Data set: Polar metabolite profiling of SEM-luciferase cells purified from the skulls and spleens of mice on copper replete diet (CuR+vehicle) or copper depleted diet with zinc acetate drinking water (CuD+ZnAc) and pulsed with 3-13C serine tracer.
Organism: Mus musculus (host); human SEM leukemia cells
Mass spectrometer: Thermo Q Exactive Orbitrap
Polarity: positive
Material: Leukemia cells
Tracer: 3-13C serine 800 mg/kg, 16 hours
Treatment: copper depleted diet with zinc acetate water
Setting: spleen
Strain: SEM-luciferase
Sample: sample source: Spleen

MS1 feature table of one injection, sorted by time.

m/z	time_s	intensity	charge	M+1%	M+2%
283.181	173	2.2e5	-	-	-
528.877	173	1.8e5	-	-	-
124.039	173	1.7e5	-	-	-
564.324	174	2.4e5	-	-	-
266.068	175	1.6e5	-	-	-
234.144	175	1.5e5	-	-	-
213.096	175	1.2e5	-	-	-
523.921	177	5.4e5	-	-	-
130.086	177	2.6e5	-	-	-
520.299	177	2.3e5	-	-	-
362.141	177	1.8e5	-	-	-
180.174	177	1.7e5	-	-	-
184.169	177	1.5e5	-	-	-
412.914	178	4.2e5	-	-	-
480.918	178	3.6e5	-	-	-
449.955	178	3.2e5	-	-	-
614.450	178	2.8e5	-	-	-
111.493	178	2.7e5	-	-	-
381.002	178	2.4e5	-	-	-
852.860	178	2.4e5	-	-	-
267.076	178	2.2e5	-	-	-
460.044	178	1.7e5	-	-	-
237.165	178	1.4e5	-	-	-
274.193	178	1.2e5	-	-	-
217.101	179	2.7e5	-	-	-
421.312	179	1.6e5	-	-	-
157.133	179	1.2e5	-	-	-
126.102	181	5.0e5	-	-	-
139.050	181	4.9e5	-	-	-
110.071	181	4.4e5	-	-	-
445.910	181	4.3e5	-	-	-
115.086	181	4.3e5	-	-	-
138.102	181	4.3e5	-	-	-
163.097	181	4.2e5	-	-	-
368.984	181	4.0e5	-	-	-
179.092	181	3.9e5	-	-	-
428.926	181	3.1e5	-	-	-
403.096	181	2.8e5	-	-	-
233.153	181	2.7e5	-	-	-
156.076	181	2.6e5	-	-	-
193.107	181	2.6e5	-	-	-
144.112	181	2.4e5	-	-	-
496.909	181	2.1e5	-	-	-
702.504	181	1.9e5	-	-	-
125.107	181	1.6e5	-	-	-
168.065	181	1.6e5	-	-	-
118.122	181	1.4e5	-	-	-
90.547	182	3.7e5	-	-	-
90.546	182	3.0e5	-	-	-
621.406	182	2.2e5	-	-	-
753.529	182	1.5e5	-	-	-
200.127	182	1.4e5	-	-	-
369.365	182	1.0e5	-	-	-
146.117	183	3.0e5	-	-	-
254.102	183	2.9e5	-	-	-
750.375	183	2.9e5	1	53	-
435.913	183	2.4e5	-	-	-
245.059	183	1.9e5	-	-	-
253.185	183	1.4e5	-	-	-
164.143	183	1.1e5	-	-	-
372.328	183	1.1e5	-	-	-
72.049	185	2.9e5	-	-	-
450.948	185	2.6e5	-	-	-
298.335	185	1.2e5	-	-	-
98.096	185	1.0e5	-	-	-
72.050	186	3.7e5	-	-	-
869.915	186	2.8e5	-	-	-
446.003	186	2.3e5	-	-	-
436.907	186	1.9e5	-	-	-
297.231	186	1.8e5	-	-	-
305.145	186	1.5e5	-	-	-
90.658	186	1.1e5	-	-	-
150.102	187	3.4e5	-	-	-
830.876	187	3.3e5	-	-	-
139.097	187	3.0e5	-	-	-
257.071	187	3.0e5	-	-	-
170.092	187	2.9e5	-	-	-
261.123	187	2.8e5	-	-	-
202.107	187	2.6e5	-	-	-
350.141	187	1.9e5	-	-	-
271.037	187	1.5e5	-	-	-
445.309	187	1.4e5	-	-	-
100.075	187	1.3e5	-	-	-
136.086	188	5.1e5	-	-	-
165.113	188	2.6e5	-	-	-
271.087	188	1.4e5	-	-	-
333.286	188	1.4e5	-	-	-
368.406	188	1.3e5	-	-	-
796.588	188	1.2e5	-	-	-
295.215	188	1.1e5	-	-	-
750.511	188	1.0e5	-	-	-
127.086	189	3.6e5	-	-	-
188.092	189	2.5e5	-	-	-
156.138	191	1.7e5	-	-	-
137.065	191	1.1e5	-	-	-
313.225	191	8.9e4	-	-	-
377.307	193	1.3e5	-	-	-
168.065	193	1.3e5	-	-	-
212.210	193	9.3e4	-	-	-
113.070	194	4.7e5	-	-	-
831.878	194	1.5e5	-	-	-
413.946	195	1.9e5	-	-	-
381.152	195	1.8e5	-	-	-
196.125	195	1.2e5	-	-	-
199.143	195	1.1e5	-	-	-
359.188	195	1.0e5	-	-	-
446.207	196	1.9e5	-	-	-
420.295	196	1.5e5	-	-	-
178.158	196	1.3e5	-	-	-
123.116	196	1.3e5	-	-	-
291.243	196	1.2e5	-	-	-
679.396	196	9.6e4	-	-	-
136.111	197	1.6e5	-	-	-
222.146	197	1.2e5	-	-	-
100.039	198	4.1e5	-	-	-
315.110	198	1.4e5	-	-	-
311.210	198	1.3e5	-	-	-
772.588	198	1.1e5	-	-	-
186.075	200	2.9e5	-	-	-
402.983	200	2.1e5	-	-	-
235.003	200	1.7e5	-	-	-
537.157	200	1.4e5	-	-	-
377.244	200	1.4e5	-	-	-
484.224	200	1.2e5	-	-	-
422.297	200	1.0e5	-	-	-
600.433	200	1.0e5	-	-	-
223.093	200	1.0e5	-	-	-
746.532	200	1.0e5	-	-	-
227.161	200	9.5e4	-	-	-
326.291	200	9.3e4	-	-	-
136.086	201	3.6e5	-	-	-
148.086	201	2.3e5	-	-	-
258.162	201	1.3e5	-	-	-
200.127	201	1.2e5	-	-	-
302.221	201	1.2e5	-	-	-
299.246	201	1.1e5	-	-	-
95.060	201	1.1e5	-	-	-
414.211	201	1.0e5	-	-	-
360.221	201	9.8e4	-	-	-
289.264	201	9.3e4	-	-	-
343.097	201	9.2e4	-	-	-
326.364	201	8.5e4	-	-	-
445.151	202	1.1e5	-	-	-
445.701	203	1.2e5	-	-	-
396.310	203	1.2e5	-	-	-
243.200	203	8.3e4	-	-	-
280.153	204	2.5e5	-	-	-
131.085	204	1.2e5	-	-	-
372.328	204	1.2e5	-	-	-
199.143	204	1.1e5	-	-	-
440.333	204	1.1e5	-	-	-
354.211	204	1.0e5	-	-	-
181.158	204	1.0e5	-	-	-
767.508	204	7.7e4	-	-	-
338.143	205	1.1e5	-	-	-
272.214	205	1.1e5	-	-	-
224.161	205	8.2e4	-	-	-
129.104	206	3.5e5	-	-	-
150.026	206	2.7e5	-	-	-
445.309	206	1.6e5	-	-	-
282.123	206	1.4e5	-	-	-
228.155	206	1.0e5	-	-	-
296.247	206	1.0e5	-	-	-
104.106	206	9.7e4	-	-	-
336.296	206	9.6e4	-	-	-
237.180	206	8.9e4	-	-	-
173.132	208	1.5e5	-	-	-
137.095	208	1.3e5	-	-	-
295.215	208	1.2e5	-	-	-
483.378	208	1.2e5	-	-	-
448.207	208	1.1e5	-	-	-
634.418	208	1.1e5	-	-	-
431.011	208	1.0e5	-	-	-
142.086	208	9.3e4	-	-	-
328.991	209	1.7e5	-	-	-
159.148	209	1.1e5	-	-	-
493.949	209	9.9e4	-	-	-
679.397	209	9.2e4	-	-	-
270.235	209	8.9e4	-	-	-
261.061	210	1.3e5	-	-	-
658.475	210	1.1e5	-	-	-
214.142	210	1.0e5	-	-	-
116.143	210	9.6e4	-	-	-
156.080	210	9.4e4	-	-	-
413.938	211	1.4e5	-	-	-
174.184	211	1.2e5	-	-	-
439.356	211	1.2e5	-	-	-
271.219	211	1.1e5	-	-	-
172.060	211	1.1e5	-	-	-
162.075	211	1.1e5	-	-	-
164.143	211	1.1e5	-	-	-
702.504	211	1.1e5	-	-	-
184.132	211	1.0e5	-	-	-
149.132	211	1.0e5	-	-	-
437.348	211	9.4e4	-	-	-
198.086	212	4.5e5	-	-	-
85.076	212	3.8e5	-	-	-
136.039	212	3.0e5	-	-	-
239.171	212	3.0e5	-	-	-
241.150	212	1.7e5	-	-	-
